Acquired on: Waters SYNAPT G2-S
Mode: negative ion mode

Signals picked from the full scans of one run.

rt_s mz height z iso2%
127 289.002 1.1e3 - -
127 393.137 1.1e3 - -
127 413.107 9.1e2 - -
127 319.139 5.1e2 - -
131 289.165 1.1e3 - -
139 391.159 1.2e3 - -
139 289.128 9.0e2 - -
139 429.136 6.0e2 - -
148 185.081 1.4e3 - -
148 320.115 1.3e3 - -
148 380.161 5.0e2 - -
151 329.159 1.3e3 - -
151 169.087 1.3e3 - -
151 229.107 1.1e3 - -
151 332.117 1.1e3 - -
156 171.103 1.2e3 - -
156 443.189 5.8e2 - -
160 367.099 1.2e3 - -
160 267.123 1.1e3 - -
160 429.211 8.9e2 - -
160 269.139 7.9e2 - -
160 330.099 6.7e2 - -
160 473.199 5.1e2 - -
164 427.159 9.2e2 - -
164 343.102 8.2e2 - -
164 348.138 6.5e2 - -
164 181.086 5.9e2 - -
168 334.131 9.7e2 - -
180 495.221 1.2e3 - -
180 194.044 1.2e3 - -
188 257.139 1.5e3 - -
188 429.175 1.4e3 - -
188 427.160 1.3e3 1 -
188 223.096 7.5e2 - -
188 473.200 5.4e2 - -
188 215.128 4.9e2 - -
188 329.160 3.8e2 - -
188 332.152 2.7e2 - -
193 315.181 1.3e3 - -
193 147.045 1.2e3 - -
193 331.138 1.2e3 - -
193 134.061 9.0e2 - -
193 181.087 7.7e2 - -
193 297.170 6.9e2 - -
193 245.012 6.9e2 - -
193 419.191 6.7e2 - -
193 469.171 6.0e2 - -
193 342.099 4.4e2 - -
193 417.176 4.1e2 - -
193 337.162 4.1e2 - -
193 137.098 3.6e2 - -
196 371.132 1.5e3 - -
196 155.108 9.1e2 - -
196 271.118 8.2e2 - -
196 325.038 4.1e2 - -
196 441.137 3.8e2 - -
196 487.176 3.6e2 - -
201 389.143 1.4e3 - -
201 239.092 9.3e2 - -
201 333.191 9.0e2 - -
201 273.170 8.5e2 - -
201 309.131 7.7e2 - -
201 398.113 7.0e2 - -
201 149.061 5.0e2 - -
201 353.158 4.1e2 - -
201 299.150 2.3e2 - -
204 541.266 1.2e3 - -
204 303.054 6.8e2 - -
204 331.089 6.6e2 - -
204 467.150 4.0e2 - -
204 431.227 3.5e2 - -
208 199.134 9.8e2 - -
208 251.089 6.9e2 - -
208 207.102 5.9e2 - -
208 425.180 3.2e2 - -
208 489.198 2.9e2 - -
213 298.071 1.2e3 - -
213 276.090 1.1e3 - -
213 447.222 1.1e3 - -
213 318.137 8.0e2 - -
213 419.094 3.5e2 - -
216 421.111 8.3e2 - -
216 329.123 8.3e2 - -
216 519.107 3.9e2 - -
221 275.051 1.1e3 - -
221 162.023 7.6e2 - -
221 403.231 5.0e2 - -
221 297.133 4.9e2 - -
221 131.036 4.8e2 - -
224 506.222 6.7e2 - -
224 267.085 6.4e2 - -
224 315.144 5.2e2 - -
229 181.124 7.7e2 - -
229 317.161 3.9e2 - -
229 333.155 3.8e2 - -
229 401.164 3.5e2 - -
229 333.093 2.5e2 - -
233 407.191 1.4e3 - -
233 392.181 4.2e2 - -
233 339.018 3.5e2 - -
